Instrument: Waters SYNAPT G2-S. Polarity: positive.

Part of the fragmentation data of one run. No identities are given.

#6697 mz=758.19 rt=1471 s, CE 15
221.08 22
266.99 19
281.04 100
282.04 27
326.96 19
341.00 40
342.01 19
355.06 25
503.09 20
758.18 20

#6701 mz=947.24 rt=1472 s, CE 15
101.82 51
194.09 53
317.59 51
425.97 80
498.46 57
537.06 75
808.76 100
884.29 49
903.39 66
947.24 54

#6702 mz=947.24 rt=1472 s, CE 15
528.51 62
530.08 59
592.87 58
644.20 76
656.02 65
791.00 100
802.30 100
854.40 88
920.46 89
922.05 61

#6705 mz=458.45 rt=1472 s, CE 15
71.15 29
77.26 28
82.89 31
140.01 35
172.61 34
283.32 26
367.40 35
399.08 31
446.22 30
458.45 100

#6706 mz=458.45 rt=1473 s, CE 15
212.23 14
255.45 8
276.88 9
302.35 6
366.40 39
379.94 8
388.95 6
406.88 6
441.75 8
458.45 100

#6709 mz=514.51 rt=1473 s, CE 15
65.56 14
81.68 12
112.51 14
177.24 13
240.26 15
299.44 15
422.45 21
422.46 43
510.39 14
514.51 100

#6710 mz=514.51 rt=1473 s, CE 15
80.61 7
140.27 8
238.26 8
240.26 11
322.92 6
422.45 41
423.46 17
426.33 6
469.45 8
514.51 100

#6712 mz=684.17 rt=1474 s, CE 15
207.03 17
221.08 41
266.99 16
281.04 23
341.01 100
342.01 35
355.06 35
429.07 52
430.07 28
684.17 23

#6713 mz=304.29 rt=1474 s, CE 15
91.05 51
107.62 9
179.61 9
192.97 7
198.72 16
212.23 46
219.71 8
241.12 14
275.49 8
304.29 100

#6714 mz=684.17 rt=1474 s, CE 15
147.06 22
207.03 32
221.08 41
266.99 26
281.04 22
341.00 100
342.01 35
355.06 30
429.07 49
684.17 37

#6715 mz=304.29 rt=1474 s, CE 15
55.23 11
91.05 12
91.06 33
212.23 64
213.23 10
213.24 12
233.13 7
239.19 14
279.13 14
304.29 100

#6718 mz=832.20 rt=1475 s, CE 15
207.03 20
221.08 34
266.99 38
281.04 86
283.04 29
341.01 22
355.06 100
356.06 32
357.06 27
832.20 26

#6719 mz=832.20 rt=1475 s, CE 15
207.03 23
221.08 38
266.99 22
281.04 61
282.04 15
341.00 22
355.06 100
356.05 16
356.06 15
832.20 15

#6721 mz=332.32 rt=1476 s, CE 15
58.07 4
91.05 15
128.60 3
138.95 3
219.01 4
240.26 64
241.27 13
314.02 4
321.40 5
332.32 100

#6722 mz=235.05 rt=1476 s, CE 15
75.05 38
95.34 100
117.36 79
119.36 75
138.95 49
179.08 47
189.88 40
199.44 60
230.32 43
235.05 55

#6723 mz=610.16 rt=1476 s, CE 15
221.08 38
221.08 27
266.99 100
281.04 50
355.05 92
355.06 47
356.06 81
357.06 29
400.97 39
610.16 31

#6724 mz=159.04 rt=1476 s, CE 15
60.87 34
62.55 71
78.99 100
97.84 46
129.04 36

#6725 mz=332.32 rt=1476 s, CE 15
68.49 1
91.05 24
92.06 2
138.95 4
158.49 2
198.22 3
240.26 34
241.26 10
317.08 1
332.32 100

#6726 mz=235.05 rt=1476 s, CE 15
59.70 46
134.07 44
142.13 56
200.87 100
201.10 66
202.05 100
235.05 52
235.06 86

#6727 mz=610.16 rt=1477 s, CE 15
147.06 22
221.08 40
266.99 76
267.99 15
281.04 43
282.04 16
355.06 100
356.06 35
357.05 23
400.97 19

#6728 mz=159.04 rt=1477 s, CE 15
62.99 58
130.06 100
131.02 82
142.19 81

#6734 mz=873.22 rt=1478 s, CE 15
170.23 75
215.11 60
537.84 60
575.95 100
604.03 63
683.53 69
776.71 57
841.29 68
853.33 60
867.69 56

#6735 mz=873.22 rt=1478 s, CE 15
157.17 85
318.05 61
379.43 59
486.51 73
492.34 65
575.58 65
579.12 83
580.51 77
604.41 100
725.98 83

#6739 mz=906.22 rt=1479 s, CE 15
207.03 28
281.04 44
341.01 62
355.06 100
356.05 23
356.06 44
429.07 64
430.07 43
431.07 28
906.22 39

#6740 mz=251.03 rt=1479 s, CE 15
67.23 40
79.62 47
85.83 100
94.62 40
124.18 75
140.97 82
178.50 77
214.81 44
244.57 51
251.16 49

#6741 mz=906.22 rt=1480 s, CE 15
207.03 37
221.08 74
281.04 53
341.01 88
343.01 39
355.06 100
429.07 81
430.07 45
431.07 34
906.22 44

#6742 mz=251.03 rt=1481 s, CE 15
63.97 100

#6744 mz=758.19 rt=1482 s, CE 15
147.06 19
207.03 20
221.08 25
281.04 100
282.04 22
283.04 14
341.01 27
429.07 13
503.09 17
758.19 27

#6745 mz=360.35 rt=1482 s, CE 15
91.05 44
92.06 8
127.94 5
155.44 8
268.28 10
268.29 56
269.29 10
278.41 5
360.18 5
360.35 100

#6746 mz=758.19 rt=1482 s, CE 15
73.05 16
147.06 17
221.08 17
281.04 100
282.04 18
326.95 21
341.01 42
355.06 15
429.07 13
758.19 21

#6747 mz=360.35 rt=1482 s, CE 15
91.05 6
268.29 23
268.29 57
269.29 13
269.30 5
270.30 9
277.36 6
289.02 7
349.35 7
360.35 100

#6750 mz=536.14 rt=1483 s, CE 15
58.68 10
147.06 17
207.03 12
232.39 10
265.01 12
281.04 100
282.04 16
283.04 10
326.96 15
327.95 14

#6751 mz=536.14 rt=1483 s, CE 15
147.06 28
207.03 9
265.01 12
275.62 8
281.04 100
282.04 22
326.96 19
327.95 8
328.95 11
341.00 8

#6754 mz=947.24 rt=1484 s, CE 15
141.91 43
169.19 40
200.76 44
314.99 55
315.30 68
370.17 100
524.92 43
615.52 40
894.46 46
927.85 58

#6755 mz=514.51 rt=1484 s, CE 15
129.48 12
229.47 11
240.26 55
422.45 73
423.46 24
448.61 13
467.17 12
470.67 10
504.55 8
514.51 100

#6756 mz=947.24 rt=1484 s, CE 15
60.72 66
427.27 62
501.66 91
614.23 65
647.18 100
651.84 82
696.40 66
785.46 72
810.06 75
889.71 63

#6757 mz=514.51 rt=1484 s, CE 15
68.89 9
132.04 5
240.26 48
318.30 5
334.03 6
400.24 9
422.45 61
423.47 5
481.74 5
514.51 100

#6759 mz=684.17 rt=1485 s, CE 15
207.03 45
221.08 45
266.99 26
341.01 100
342.01 31
343.00 28
355.06 43
429.07 74
430.07 38
684.17 29

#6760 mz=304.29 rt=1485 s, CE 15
91.05 21
96.92 10
212.23 34
212.24 27
213.24 12
241.45 10
255.05 10
275.66 10
291.02 17
304.29 100

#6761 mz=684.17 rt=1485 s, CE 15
207.03 43
221.08 28
266.99 29
281.04 30
341.01 100
342.00 32
355.06 39
429.07 74
431.07 18
684.18 24

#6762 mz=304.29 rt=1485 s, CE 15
65.04 12
78.02 9
78.99 12
85.10 12
91.05 56
138.95 24
140.55 14
178.29 18
212.23 37
304.29 100

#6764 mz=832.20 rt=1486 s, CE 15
221.08 23
221.08 16
266.99 31
281.04 22
281.04 45
282.04 21
326.96 15
355.06 100
356.06 35
832.20 30

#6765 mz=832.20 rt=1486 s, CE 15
147.06 18
221.08 47
266.99 24
281.04 79
282.04 16
341.01 14
355.06 100
356.05 37
357.06 19
415.02 15

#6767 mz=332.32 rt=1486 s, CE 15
91.05 23
172.71 3
240.26 42
240.27 13
241.26 3
241.27 4
275.93 3
290.98 3
297.88 3
332.32 100

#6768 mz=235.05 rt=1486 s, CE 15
61.22 12
78.99 11
102.51 14
104.94 11
119.01 12
138.95 17
167.73 14
171.18 17
178.92 100
217.56 11

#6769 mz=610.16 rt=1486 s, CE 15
147.06 19
221.08 48
266.99 49
267.99 17
281.04 42
282.04 15
355.06 100
356.06 38
400.97 31
610.16 25

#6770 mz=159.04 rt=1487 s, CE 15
62.99 30
63.37 60
98.01 39
111.03 60
116.02 58
117.00 100
143.04 42

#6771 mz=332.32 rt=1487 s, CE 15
58.07 2
91.05 34
92.06 4
201.00 2
240.26 66
241.26 10
241.27 2
261.05 2
332.32 100

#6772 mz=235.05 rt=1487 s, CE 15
145.35 29
166.26 37
192.98 41
235.06 100

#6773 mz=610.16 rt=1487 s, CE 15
147.06 22
221.08 38
266.99 56
267.99 20
281.04 36
355.06 100
356.06 27
357.06 27
400.97 26
610.16 17

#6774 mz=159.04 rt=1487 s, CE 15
62.99 86
131.58 91
136.22 100

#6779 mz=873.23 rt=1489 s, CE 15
142.37 100
176.99 78
186.63 75
348.66 89
416.99 94
547.34 71
594.46 97
609.76 87
626.49 69
703.67 93

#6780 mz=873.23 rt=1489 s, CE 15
209.67 58
437.00 62
515.17 60
534.33 88
615.54 72
661.85 55
769.64 100
815.25 60
818.68 69
829.72 58

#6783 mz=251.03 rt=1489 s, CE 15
58.05 70
59.93 61
76.53 76
82.91 59
85.71 74
94.50 79
94.91 100
102.75 59
224.12 86
235.94 88

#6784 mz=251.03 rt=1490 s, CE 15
101.18 36
103.71 100
126.78 35
128.30 35
136.08 33
189.92 40
207.40 38
210.89 32
211.00 42
217.62 32

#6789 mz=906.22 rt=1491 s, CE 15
221.08 59
281.04 57
341.01 100
342.01 28
343.00 48
355.05 58
355.06 62
429.07 86
764.00 28
906.22 33

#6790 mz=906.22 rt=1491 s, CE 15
221.08 65
281.04 93
341.01 74
342.01 46
355.06 100
356.06 59
429.07 62
429.08 35
430.07 44
906.21 68

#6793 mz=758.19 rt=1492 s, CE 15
147.06 30
207.03 21
221.08 44
281.04 100
282.04 35
283.04 18
326.96 22
341.01 40
429.07 24
758.19 34

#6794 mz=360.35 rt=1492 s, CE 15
91.05 15
149.81 5
164.20 6
180.62 6
246.29 6
268.29 72
269.30 12
286.99 6
349.92 8
360.35 100

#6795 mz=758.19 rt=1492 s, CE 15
147.06 21
207.03 16
221.08 18
281.04 100
282.04 19
341.01 36
342.01 28
355.06 20
429.07 18
758.19 31

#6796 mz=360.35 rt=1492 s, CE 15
55.52 4
91.05 4
91.05 10
92.06 7
119.08 5
268.29 37
269.29 18
290.19 5
334.44 4
360.35 100

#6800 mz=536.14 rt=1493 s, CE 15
147.06 47
265.01 20
281.04 100
282.04 49
282.05 19
283.04 26
326.95 36
341.01 37
415.02 20
436.21 22

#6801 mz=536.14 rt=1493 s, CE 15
73.05 23
147.06 48
266.99 11
281.04 100
283.04 18
326.95 30
327.96 17
328.96 16
415.02 31
504.09 15

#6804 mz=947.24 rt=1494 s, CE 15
112.13 69
189.45 70
201.03 62
323.27 59
621.85 74
776.21 69
810.26 59
813.78 64
853.86 100
860.29 72

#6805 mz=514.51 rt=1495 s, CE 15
221.28 5
240.26 9
383.30 6
399.11 10
422.45 26
422.46 9
423.46 10
514.39 10
514.50 30
514.51 100

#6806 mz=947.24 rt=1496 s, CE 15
230.10 89
251.03 100
283.25 51
307.96 54
490.48 63
579.51 54
605.99 57
643.86 57
689.98 60
845.62 80

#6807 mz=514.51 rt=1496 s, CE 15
240.26 20
241.26 9
285.44 9
291.09 7
371.67 7
380.42 5
422.45 75
423.45 17
424.46 5
514.51 100

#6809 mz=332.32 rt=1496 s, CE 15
66.96 4
91.05 20
92.06 3
118.88 4
138.95 6
206.71 3
219.01 3
240.26 41
241.26 12
332.32 100

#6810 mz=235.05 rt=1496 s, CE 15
98.58 76
122.29 66
127.79 84
221.53 100
231.12 72
235.05 96

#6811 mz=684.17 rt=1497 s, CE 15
147.06 33
207.03 28
266.99 30
281.04 38
341.01 100
342.01 37
355.06 44
429.07 61
430.07 27
684.17 25

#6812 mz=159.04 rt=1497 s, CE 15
62.99 59
129.04 45
142.03 100

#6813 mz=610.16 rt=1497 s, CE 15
147.06 17
221.08 33
266.99 52
267.99 16
281.04 45
282.04 18
355.06 100
356.05 25
357.05 19
400.97 27

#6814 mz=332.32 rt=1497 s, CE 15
91.05 21
92.06 3
138.95 8
240.26 85
241.26 12
261.05 3
332.32 100

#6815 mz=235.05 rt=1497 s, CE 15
120.86 73
138.08 100
191.71 60
217.04 93
221.08 50
235.05 73

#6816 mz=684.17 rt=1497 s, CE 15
147.06 23
221.08 30
266.99 28
341.01 100
342.01 40
343.00 30
355.05 34
429.07 36
430.07 22
684.17 30

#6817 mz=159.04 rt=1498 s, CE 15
103.02 56
117.00 100
141.03 49

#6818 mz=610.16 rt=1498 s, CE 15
221.08 55
250.96 12
266.99 74
267.99 21
281.04 49
282.04 14
355.06 100
356.06 48
357.05 28
400.97 16

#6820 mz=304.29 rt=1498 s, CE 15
62.77 55
75.78 47
83.41 50
87.10 64
100.93 47
130.13 46
138.53 46
212.23 91
304.29 100
304.29 76

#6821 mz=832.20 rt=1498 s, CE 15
147.06 27
221.08 44
266.99 18
281.04 100
282.04 19
341.00 42
355.06 94
356.06 24
357.05 29
832.20 39

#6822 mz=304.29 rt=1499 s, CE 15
91.05 69
93.06 22
97.80 13
199.11 18
209.57 14
212.23 45
212.24 98
213.23 32
304.29 100
304.30 55

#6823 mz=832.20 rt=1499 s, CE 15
147.06 18
207.03 16
221.08 35
223.07 16
281.04 70
282.04 41
341.00 30
355.06 100
356.06 39
832.21 23

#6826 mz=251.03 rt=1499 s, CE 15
70.75 65
73.69 91
77.76 80
101.49 75
161.33 69
163.64 100
220.92 78
230.40 59
241.62 71
243.43 60

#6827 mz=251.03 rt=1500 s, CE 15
53.66 37
59.91 20
87.73 58
95.85 35
157.70 23
190.99 24
219.59 26
221.57 23
237.09 20
244.47 100
